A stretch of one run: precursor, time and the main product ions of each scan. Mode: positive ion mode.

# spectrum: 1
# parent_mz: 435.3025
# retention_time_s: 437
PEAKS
98.9844(100) 435.3056(76) 377.2693(15) 179.1832(11) 378.2633(8) 226.1840(7)
327.2408(7) 199.1642(7) 99.0083(5) 268.9350(5) 293.1034(5) 285.2763(4)
317.2429(4) 97.1018(4) 116.9720(4) 239.1484(4) 251.1993(4) 267.1766(4)

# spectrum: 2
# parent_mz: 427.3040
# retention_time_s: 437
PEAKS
427.3068(100) 120.0793(19) 425.2761(16) 166.0871(10) 82.0740(7) 422.3129(7)
127.0762(7) 231.1393(7) 119.0884(5) 389.3123(5) 125.1274(5) 289.2443(5)
329.2211(5) 425.4831(4) 261.1404(4) 381.8754(4) 386.9632(4) 259.2077(4)

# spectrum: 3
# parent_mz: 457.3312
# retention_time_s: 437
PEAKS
332.7140(100) 455.3279(98) 81.0728(78) 442.3502(73) 135.1176(71) 307.2498(69)
125.0299(60) 441.3297(58) 339.2878(56) 373.0054(56) 233.1913(53) 442.3967(51)
149.1322(44) 313.2783(44) 396.2457(38) 443.1846(38)

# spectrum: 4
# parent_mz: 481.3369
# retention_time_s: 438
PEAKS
283.2635(100) 284.2662(37) 89.0591(27) 177.1117(22) 133.0833(12) 239.2422(9)
102.0676(6) 168.1077(5) 131.0721(5) 109.1008(5) 118.0933(5) 239.2173(5)
389.2822(5) 119.0843(4) 344.2572(4) 199.1310(4) 444.3409(4) 479.3290(4)

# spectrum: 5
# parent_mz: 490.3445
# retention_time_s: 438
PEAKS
283.2627(100) 284.2668(30) 488.7781(12) 488.3006(10) 199.1804(8) 177.1110(8)
399.2266(6) 86.1050(6) 121.1036(6) 144.0773(6) 93.0684(6) 487.4355(6)
83.0878(5) 103.0376(5) 423.2928(5) 487.3747(5) 247.0568(5) 347.2850(5)

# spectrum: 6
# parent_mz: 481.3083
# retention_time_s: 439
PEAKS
481.3069(100) 283.2649(52) 133.0850(14) 89.0590(10) 284.2656(9) 177.1087(6)
239.2374(5) 85.0991(3) 171.1413(2) 479.3340(2) 151.1467(2) 221.1377(2)
240.2431(2) 237.1376(2) 87.0229(2) 473.4768(2) 265.1160(2) 283.2100(2)

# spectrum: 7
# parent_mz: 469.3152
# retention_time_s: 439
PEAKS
469.3148(100) 283.2633(68) 466.5365(17) 284.2629(14) 239.2323(11) 188.1035(8)
467.5401(7) 133.0867(6) 466.3056(6) 191.1894(6) 353.9518(5) 210.1152(5)
136.1106(5) 267.1208(5) 287.2278(5) 95.0830(4) 411.3314(4) 85.0285(4)

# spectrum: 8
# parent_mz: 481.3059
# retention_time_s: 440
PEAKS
481.3069(100) 283.2625(20) 89.0586(6) 133.0836(5) 284.2632(4) 177.1133(3)
239.2324(2) 221.1395(2) 470.8167(1) 83.0889(1) 87.0463(1) 478.2972(1)
351.2379(1) 240.2345(1) 155.0945(1) 402.0379(1) 199.1692(1) 171.1310(1)

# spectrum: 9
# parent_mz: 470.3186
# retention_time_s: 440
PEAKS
283.2630(100) 284.2662(31) 470.3239(25) 133.0937(12) 468.5417(9) 210.1251(9)
333.1802(9) 239.2351(9) 329.2095(9) 232.1258(8) 95.0840(8) 144.0780(8)
235.9541(8) 348.2486(7) 467.4976(7) 181.0831(7) 404.3827(7) 467.5352(7)

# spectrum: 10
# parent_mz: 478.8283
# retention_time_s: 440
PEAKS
283.2613(100) 89.0604(26) 284.2643(23) 351.1980(12) 177.1084(11) 133.0842(10)
98.9842(10) 477.3012(9) 83.0842(8) 199.1247(8) 155.0835(7) 470.3127(7)
240.1115(7) 401.3364(7) 371.3393(7) 196.0858(6) 199.1658(6) 232.1221(6)

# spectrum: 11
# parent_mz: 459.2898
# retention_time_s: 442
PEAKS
459.2908(100) 283.2624(64) 199.1652(26) 133.0819(17) 83.0858(14) 457.3525(14)
456.3626(14) 323.2893(13) 155.0840(13) 175.0950(12) 271.2426(12) 159.0257(10)
171.1363(10) 87.0417(9) 319.2668(9) 191.1334(9) 231.1399(8) 107.0820(8)

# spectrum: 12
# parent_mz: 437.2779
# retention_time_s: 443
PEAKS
437.2802(100) 98.9828(38) 283.2632(32) 377.2613(16) 117.0016(14) 109.1020(10)
261.2546(8) 370.3961(8) 91.0728(8) 81.0725(8) 177.1111(7) 89.0638(7)
393.2848(7) 130.0979(6) 196.0865(6) 418.2743(6) 241.2284(6) 284.7973(6)

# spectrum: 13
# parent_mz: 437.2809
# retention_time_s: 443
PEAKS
437.2827(100) 98.9840(26) 377.2593(14) 254.2088(6) 239.1140(5) 435.3229(5)
284.2590(5) 96.0912(4) 379.3064(4) 123.0421(4) 317.2475(4) 377.2076(4)
341.2897(4) 389.0583(3) 133.0877(3) 435.2814(3) 279.2313(3) 242.2829(3)

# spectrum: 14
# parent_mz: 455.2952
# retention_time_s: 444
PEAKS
455.2940(100) 452.7802(9) 453.3248(9) 453.2533(8) 109.0981(8) 174.0801(7)
227.2069(7) 81.0689(6) 135.1161(6) 127.1112(5) 353.2352(5) 434.3451(5)
332.2689(4) 172.9930(4)

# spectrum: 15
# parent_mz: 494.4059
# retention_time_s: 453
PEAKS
283.2623(100) 284.2651(21) 477.3811(13) 494.4041(5) 478.3804(5) 133.0851(2)
285.2700(2)

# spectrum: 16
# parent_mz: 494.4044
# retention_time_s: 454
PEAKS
283.2619(100) 477.3814(16) 284.2660(15) 494.4058(11) 133.0851(7) 89.0576(3)
283.2165(3)

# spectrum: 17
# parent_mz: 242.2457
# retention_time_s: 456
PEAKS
242.2463(100) 209.1571(14) 231.8908(7)

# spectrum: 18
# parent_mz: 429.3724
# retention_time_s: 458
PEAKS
149.0942(100) 427.3026(27) 427.3405(25) 166.0863(21) 120.0802(13) 150.0963(12)
189.1209(9) 242.8485(9) 155.1420(8) 171.0163(8) 175.1125(8) 166.0474(8)
177.1596(8) 157.1200(8) 411.3682(8) 162.9125(7) 189.0559(7) 293.2393(7)

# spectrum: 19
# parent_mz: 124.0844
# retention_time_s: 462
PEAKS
124.0862(100) 123.0912(15) 124.0415(2)

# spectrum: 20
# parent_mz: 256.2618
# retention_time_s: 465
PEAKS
256.2605(100) 237.1641(11) 83.0845(10) 84.9391(7) 195.1357(7) 126.0584(7)

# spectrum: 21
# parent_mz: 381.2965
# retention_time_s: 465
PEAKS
381.2997(100) 109.1005(52) 137.1252(13) 213.1250(10) 338.3486(10) 128.1164(9)
364.2765(8) 363.3146(8) 213.1581(7) 132.1004(7) 226.2167(7) 365.3456(7)
296.1461(5) 321.3190(5)

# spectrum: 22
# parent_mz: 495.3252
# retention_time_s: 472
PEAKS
495.3216(100) 311.2923(80) 133.0857(29) 89.0593(23) 312.2978(18) 177.1083(9)
227.1949(6) 90.0646(5) 493.3488(5) 123.1155(4) 492.3125(4) 313.3039(3)
397.1845(3) 416.2681(3) 155.0055(3) 102.0716(3) 178.1127(3) 371.2244(3)

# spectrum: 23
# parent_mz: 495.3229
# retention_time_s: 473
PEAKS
495.3235(100) 311.2930(40) 133.0838(8) 312.2952(6) 221.1401(5) 89.0584(5)
177.1115(4) 175.0959(2) 155.0972(2) 493.3338(2) 116.9963(2) 188.1018(2)
353.2220(2) 107.0710(2) 98.9848(2) 178.1143(1) 492.8502(1) 474.1432(1)

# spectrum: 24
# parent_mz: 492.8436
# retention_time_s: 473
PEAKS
311.2938(100) 89.0602(13) 133.0819(12) 267.2673(9) 312.2977(8) 87.0487(8)
221.1397(5) 377.2035(4) 156.0743(4) 353.2311(4) 434.3252(4) 485.3526(4)
125.1346(4) 199.1212(4) 96.9710(4) 98.9841(4) 309.1795(4) 251.1513(4)

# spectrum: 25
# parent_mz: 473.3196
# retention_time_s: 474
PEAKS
311.2923(100) 312.2964(24) 133.0840(22) 89.0584(19) 471.3169(17) 177.1134(14)
123.1155(13) 190.9015(9) 219.0628(8) 98.9831(7) 131.0742(7) 161.1344(7)
234.2314(7) 85.0992(6) 173.1541(6) 199.1192(6) 120.9556(6) 132.0713(6)

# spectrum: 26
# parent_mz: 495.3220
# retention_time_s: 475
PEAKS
495.3237(100) 311.2919(13) 98.9824(9) 312.3014(6) 441.2220(5) 392.1309(4)
463.3499(4) 242.2793(4) 173.0187(4) 221.1093(4) 493.5280(4) 493.2149(4)
301.7166(3) 124.0833(3) 171.1369(3) 435.1541(3) 493.3064(3) 233.1785(3)

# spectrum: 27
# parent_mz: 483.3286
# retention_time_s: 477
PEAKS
483.3269(100) 169.1642(13) 117.0881(12) 481.3505(11) 133.0869(10) 258.0367(9)
475.7946(8) 133.0618(8) 116.9914(7) 119.0826(7) 200.1719(7) 137.0081(7)
163.1442(7) 346.2042(7) 283.2543(6) 467.3583(6) 84.0805(6) 197.9849(6)

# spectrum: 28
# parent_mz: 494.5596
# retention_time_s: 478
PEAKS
494.5639(100) 492.5485(8) 311.2877(7) 492.4802(5) 437.2247(5) 133.0889(4)
173.0205(4) 222.9508(4) 359.2720(4) 306.2826(3) 312.2935(3)

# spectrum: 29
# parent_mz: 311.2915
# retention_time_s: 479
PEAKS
311.2955(100) 102.0948(8) 177.0920(8) 270.2821(6) 87.0413(6) 271.2694(5)
208.9994(5) 270.2605(5) 111.1192(5) 309.3296(5)

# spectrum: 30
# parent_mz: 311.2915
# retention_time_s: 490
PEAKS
311.2911(100) 270.2818(38) 309.1307(13) 181.1215(11) 109.1003(10) 123.0788(10)
228.0797(9) 209.2196(8) 239.2145(8) 127.1505(8) 141.9569(7) 151.9977(7)
293.2040(7) 225.9552(7) 271.2871(6) 272.2851(5)

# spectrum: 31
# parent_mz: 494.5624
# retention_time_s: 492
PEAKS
494.5669(100) 492.5486(13) 141.0332(9) 267.1693(8) 98.9822(7) 199.1454(7)
360.3289(7) 330.2982(7) 492.4782(7) 83.0845(6) 366.3668(6) 491.3608(6)
177.1606(6) 433.3413(6) 291.0938(6) 476.4217(6) 492.6539(6) 119.0822(5)

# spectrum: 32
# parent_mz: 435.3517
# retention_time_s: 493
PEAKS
98.9833(100) 116.9943(13) 100.9881(5) 213.0031(4) 267.0763(3) 329.1375(3)
397.2111(3) 169.1983(2) 179.0055(2) 213.9955(2) 221.1375(2) 180.9991(2)
228.9879(2) 325.0964(2) 197.0068(2)

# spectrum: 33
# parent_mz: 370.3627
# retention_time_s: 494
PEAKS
352.3545(100) 353.3608(25) 370.3682(19) 355.0781(8) 354.3659(8) 156.1816(8)
267.9982(8) 282.0529(7) 83.0522(7) 296.2920(7) 320.3371(7) 368.3858(7)
259.2482(6) 266.9982(6) 281.0439(6) 177.1145(6) 283.0220(6) 368.3482(5)

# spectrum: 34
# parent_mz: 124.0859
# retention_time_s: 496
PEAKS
124.0863(100) 107.0622(1) 83.0584(1) 77.0722(1)

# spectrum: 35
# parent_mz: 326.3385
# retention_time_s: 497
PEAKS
326.3417(100) 284.2953(38) 114.0906(10) 144.1407(9) 98.9881(7) 245.2325(7)
231.0948(7) 95.0841(6) 284.2054(6) 250.1025(6) 285.1985(6) 324.3241(6)
97.1004(5) 283.1567(5) 282.3051(5)

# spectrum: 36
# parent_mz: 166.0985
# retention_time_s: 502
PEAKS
166.0949(100) 124.0853(48) 150.0658(5)

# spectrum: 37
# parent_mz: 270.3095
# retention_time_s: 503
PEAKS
245.8818(100) 113.0573(53) 141.1299(51) 133.0901(42)

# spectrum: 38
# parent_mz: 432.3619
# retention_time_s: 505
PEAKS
98.9849(100) 191.1118(35) 432.3559(24) 192.1078(13) 199.1443(12) 139.1131(8)
293.2838(8) 247.0225(7) 116.9993(7) 244.0651(7) 125.1308(7) 415.2561(7)
202.1053(6) 310.3104(6) 149.0512(5) 167.0756(5) 180.9769(5) 311.2849(5)

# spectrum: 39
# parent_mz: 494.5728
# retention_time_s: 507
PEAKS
98.9842(100) 97.1021(70) 492.4800(66) 157.1177(60) 339.1052(57) 83.0852(55)
165.0959(53) 133.0854(51) 271.2475(47) 473.3908(47) 175.1488(43) 189.1636(40)
85.0975(38) 177.1013(38) 255.2327(38) 435.3581(34) 240.8760(30)

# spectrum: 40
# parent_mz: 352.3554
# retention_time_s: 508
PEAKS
352.3597(100) 109.1039(13) 85.0974(12) 98.9818(11) 133.0923(11) 264.2687(10)
134.0876(10) 164.1522(10) 350.8260(10) 101.0588(9) 269.9823(9) 312.0658(9)
350.3587(8) 270.2754(8) 184.0708(6) 91.0556(6) 168.0764(6) 170.1579(5)

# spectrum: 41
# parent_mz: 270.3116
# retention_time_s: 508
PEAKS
270.3154(100) 127.1501(10) 133.1021(7) 228.1197(7) 85.0902(5) 182.0690(4)

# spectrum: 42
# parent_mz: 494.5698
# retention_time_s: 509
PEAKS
494.5653(100) 98.9840(16) 492.4311(6) 155.9629(5) 269.0947(5) 133.0855(4)
239.1582(4) 247.2386(4) 87.0421(4) 436.3693(4) 149.1328(3) 323.2335(3)
241.0855(3) 454.7355(3) 341.3330(3) 467.8494(3) 491.4387(3) 173.9977(3)

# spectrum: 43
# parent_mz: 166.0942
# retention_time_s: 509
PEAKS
166.0953(100) 124.0853(59) 125.0704(14) 142.9665(5) 147.0891(5) 164.1602(5)

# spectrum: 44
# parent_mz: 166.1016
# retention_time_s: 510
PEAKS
124.0848(100) 125.0822(24) 148.0871(20) 84.0449(9) 83.0574(8) 102.9718(7)
149.0712(6) 149.0991(6) 150.0690(6)

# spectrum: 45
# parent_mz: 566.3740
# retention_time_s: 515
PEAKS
566.3746(100) 227.1978(85) 282.2782(56) 283.2667(39) 228.2031(32) 299.2990(28)
175.1326(27) 255.2260(26) 563.3884(24) 328.2104(21) 107.0891(19) 137.1342(19)
311.3128(19) 222.1317(18) 160.1618(17) 412.4007(17) 505.3196(17) 103.0796(17)

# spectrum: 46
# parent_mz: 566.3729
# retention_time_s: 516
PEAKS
566.3708(100) 310.3090(15) 227.2010(10) 282.2834(7) 563.8954(4) 563.3677(4)
299.3044(4) 228.2040(4) 175.1314(4) 563.4056(4) 281.2758(3) 291.2115(3)
487.3593(3) 563.5159(3) 171.1374(3) 284.2641(3) 83.0818(3) 227.1778(3)

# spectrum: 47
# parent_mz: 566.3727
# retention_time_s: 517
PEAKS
566.3722(100) 310.3119(23) 281.3031(22) 282.2795(19) 299.3055(17) 227.1983(16)
564.3876(14) 551.8502(9) 163.1489(9) 563.3770(9) 221.2314(9) 279.3055(9)
550.5337(8) 327.3277(8) 563.8958(8) 239.1431(7) 255.2200(7) 549.3287(7)

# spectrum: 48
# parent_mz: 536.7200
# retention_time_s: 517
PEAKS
282.2779(100) 117.0894(34) 175.1328(28) 81.0321(28) 339.3222(27) 281.2946(16)
233.1754(13) 447.3005(11) 299.0649(11) 283.2870(10) 108.0846(9) 299.3114(9)
251.0541(8) 300.3057(8) 273.1826(8) 363.1387(8) 533.3328(8) 228.2050(8)

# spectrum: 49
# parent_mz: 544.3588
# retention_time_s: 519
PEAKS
544.3590(100) 175.1358(18) 227.2023(16) 186.1258(13) 283.2586(11) 525.3574(10)
102.0986(8) 117.0876(8) 488.5040(8) 115.0725(7) 283.3219(7) 81.0305(6)
233.1711(6) 350.2036(6) 449.2935(6) 191.0842(6) 228.2027(6) 229.0535(6)

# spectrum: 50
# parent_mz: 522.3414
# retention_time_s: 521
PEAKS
522.3473(100) 227.1991(36) 520.5805(28) 187.0565(17) 236.0612(17) 352.3413(16)
95.0828(14) 153.1731(14) 520.3632(14) 503.3320(14) 464.3019(12) 183.1767(12)
171.0944(11) 109.1065(11) 233.1844(10) 507.5726(10) 256.1697(10) 263.1971(10)

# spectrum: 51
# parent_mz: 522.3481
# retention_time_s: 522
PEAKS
520.5787(100) 522.3427(58) 145.0930(45) 195.1511(45) 247.2461(38) 270.3166(38)
271.2645(35) 171.1376(32) 303.3024(32) 228.2013(31) 519.3172(31) 190.9042(29)
99.9881(26) 299.0610(25) 281.1750(23) 520.4402(23) 255.2068(22) 405.8263(22)

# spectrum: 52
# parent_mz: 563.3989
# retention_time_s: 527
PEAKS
561.3251(100) 282.2776(47) 117.0890(38) 81.0311(31) 175.1318(30) 560.3842(21)
186.1229(20) 561.2742(18) 311.3115(17) 273.1815(15) 299.3010(15) 157.1244(14)
342.7040(14) 331.2356(14) 561.3992(12) 516.3409(11) 177.0518(11) 230.1077(11)

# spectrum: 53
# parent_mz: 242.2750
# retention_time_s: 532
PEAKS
85.1004(100) 187.1084(30) 181.9567(27)

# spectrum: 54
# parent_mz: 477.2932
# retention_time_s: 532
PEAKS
98.9838(100) 435.3587(29) 307.1094(8) 268.1822(7) 116.9891(6) 251.0493(6)
436.3581(6) 267.1711(4) 176.1314(4) 271.0454(4) 421.2158(4) 107.9572(3)
474.3029(3) 212.2348(3) 195.0630(3) 309.1188(3) 474.3351(3) 99.1169(3)

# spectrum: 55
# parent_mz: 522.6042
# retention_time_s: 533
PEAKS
522.5983(100) 520.5844(13) 237.0692(3) 288.8297(3) 479.3283(3) 519.3124(3)
100.9855(3) 229.1384(3) 267.1783(3) 519.2631(2) 334.2377(2) 249.1236(2)
190.9071(2) 283.2826(2) 496.8354(2) 499.2876(2) 519.5302(2) 427.2849(2)

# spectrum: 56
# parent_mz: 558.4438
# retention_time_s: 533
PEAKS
124.0850(100) 175.1350(54) 123.0940(19) 108.0869(13) 190.8981(13) 159.0635(12)
555.3986(12) 389.2468(10) 390.0969(10) 556.3627(10) 139.0544(10) 233.1745(10)
267.2256(10) 107.0821(9) 425.2947(9) 125.0863(9) 227.1917(9) 176.1283(9)

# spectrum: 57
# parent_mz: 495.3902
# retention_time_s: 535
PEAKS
98.9843(100) 267.1682(19) 435.3600(14) 457.3375(10) 436.3667(7) 193.0908(7)
113.1300(6) 116.9941(6) 255.0531(6) 492.5641(6) 493.2250(5) 488.2868(5)
175.1435(5) 250.8230(5) 310.3100(5) 356.3606(5) 458.7719(5) 187.0353(4)

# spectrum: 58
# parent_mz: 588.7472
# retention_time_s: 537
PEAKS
558.0189(100) 310.3113(89) 476.1999(77) 531.2477(74) 175.1333(73) 586.4016(68)
233.1527(58) 498.3533(56) 117.0878(55) 286.8354(55) 401.2330(55) 585.4767(55)
554.3900(53) 173.1170(48) 261.0767(47) 313.2223(47) 186.1384(45) 468.2946(45)

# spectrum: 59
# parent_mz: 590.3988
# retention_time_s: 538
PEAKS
587.5454(100) 590.3964(90) 588.5520(51) 310.3081(21) 327.3416(15) 588.4979(13)
476.1824(12) 186.1208(11) 309.3258(10) 588.7449(10) 107.0443(10) 587.3085(10)
117.0865(9) 463.8187(9) 532.2558(9) 87.0426(8) 286.7898(8) 570.0937(8)

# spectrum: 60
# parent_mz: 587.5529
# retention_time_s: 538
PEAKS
587.5499(100) 117.0899(7) 586.0481(6) 152.0801(6) 175.1263(6) 87.0469(5)
585.5181(5) 115.1092(5) 135.0993(4) 123.0913(4) 287.1862(4) 544.2883(4)
291.1836(4) 186.1219(4) 558.0167(4) 585.9070(4) 227.2034(3) 273.1915(3)

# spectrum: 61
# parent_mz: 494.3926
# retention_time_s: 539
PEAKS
98.9838(100) 435.3610(34) 267.1694(33) 116.9941(19) 492.5456(10) 245.0641(8)
268.1794(7) 436.3577(7) 265.9323(7) 277.1852(6) 86.1021(5) 95.0444(5)
119.0811(5) 330.9837(5) 219.1143(5) 492.3110(5) 221.1413(5) 241.2723(5)

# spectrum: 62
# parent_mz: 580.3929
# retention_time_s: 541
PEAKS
282.2760(100) 215.1467(67) 299.2996(48) 324.2845(42) 244.1728(39) 577.4024(37)
226.8780(35) 487.3346(35) 435.3605(32) 147.0540(31) 325.2890(31) 186.1237(30)
380.2404(29) 371.1053(28) 438.3087(28) 578.4056(28) 311.2939(26) 145.1005(25)

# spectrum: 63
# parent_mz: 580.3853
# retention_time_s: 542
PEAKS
580.3864(100) 186.1240(40) 117.0911(23) 98.9825(22) 310.3093(20) 577.3779(20)
324.2861(18) 323.3044(14) 578.6619(14) 299.3079(13) 309.3322(13) 341.2048(12)
215.1259(12) 282.6975(12) 310.2860(12) 227.1221(11) 341.3189(11) 549.5804(11)

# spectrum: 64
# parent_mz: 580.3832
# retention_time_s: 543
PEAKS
580.3860(100) 324.2876(31) 273.1815(29) 282.2755(28) 117.0899(24) 255.2314(19)
370.1931(19) 577.4055(18) 233.1636(17) 535.5250(17) 280.2615(16) 227.1909(15)
124.0415(15) 149.0631(14) 298.3021(13) 200.1221(13) 564.5666(12) 103.0748(12)

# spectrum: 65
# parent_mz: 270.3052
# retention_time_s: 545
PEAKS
224.8832(100) 85.1038(69) 230.1403(69)

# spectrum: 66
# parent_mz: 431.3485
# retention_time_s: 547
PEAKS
98.9837(100) 431.3542(19) 429.2805(10) 167.0709(9) 116.9929(8) 429.3747(5)
179.1081(5) 165.0939(5) 168.0733(5) 151.0757(4) 267.1720(4) 429.3233(4)
85.1011(4) 191.1069(4) 428.3109(3) 164.1125(3) 166.0821(3) 429.2324(3)

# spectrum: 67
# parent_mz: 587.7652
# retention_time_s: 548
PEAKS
175.1323(100) 117.0880(33) 204.1525(23) 146.1104(22) 307.2589(14) 311.2929(14)
558.0269(12) 585.4987(12) 585.4134(10) 205.1565(10) 541.3911(10) 586.0602(9)
154.1237(9) 349.2732(9) 172.2109(9) 585.8769(9) 138.1070(8) 139.0984(8)

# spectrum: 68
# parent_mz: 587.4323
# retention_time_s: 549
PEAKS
175.1333(100) 117.0904(75) 146.1104(59) 233.1755(46) 585.4750(26) 291.2130(26)
488.3334(25) 175.1847(25) 234.1718(23) 177.1392(23) 584.3943(22) 584.4564(21)
585.3858(21) 159.1372(18) 458.2876(18) 319.1456(17) 389.3448(17) 292.2057(16)

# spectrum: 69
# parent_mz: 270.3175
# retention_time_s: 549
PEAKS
270.3150(100) 85.0982(4) 171.0921(3) 170.1145(3) 137.1302(3) 156.0117(2)
181.0812(2) 95.0833(2)

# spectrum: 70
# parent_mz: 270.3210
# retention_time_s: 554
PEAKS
85.1007(100) 159.0841(43) 230.1389(43) 228.9665(39) 156.0148(33) 192.0959(29)
229.1690(28) 230.1050(28) 255.1665(28) 197.1121(24) 172.0910(21)

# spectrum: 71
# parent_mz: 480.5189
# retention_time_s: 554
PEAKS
480.5139(100) 98.9824(20) 478.5340(13) 256.2598(8) 321.0458(8) 116.9907(6)
133.0864(6) 111.0575(6) 424.2203(5) 87.0425(5) 152.0043(5) 259.1192(5)
267.1738(5) 441.4075(5) 282.2765(5) 137.0575(4) 419.2364(4) 312.1375(4)

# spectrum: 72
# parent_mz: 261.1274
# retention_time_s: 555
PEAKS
261.1295(100) 244.1698(9) 110.0723(7) 246.9044(7) 233.9209(7) 164.1018(6)
175.0624(5) 174.0639(4) 259.1786(4)

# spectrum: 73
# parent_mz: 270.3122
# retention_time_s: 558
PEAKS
270.3157(100) 108.1460(5) 230.1409(5) 101.0701(3) 231.0950(3) 83.0848(3)
223.1932(3) 190.1053(2)

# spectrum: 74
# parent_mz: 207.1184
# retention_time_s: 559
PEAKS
165.1122(100) 148.0874(61) 124.0843(29) 166.0981(27) 150.0621(25) 194.1055(17)
125.0699(16) 124.1107(15) 131.0476(15) 123.0956(13) 189.0994(10)

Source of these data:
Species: Homo sapiens
Mass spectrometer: maXis impact HD
Method: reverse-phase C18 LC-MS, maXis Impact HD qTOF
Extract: 90% ethanol-water
Material: stool (fecal swab)
Title: American Gut Phase 1 - Metabolomics
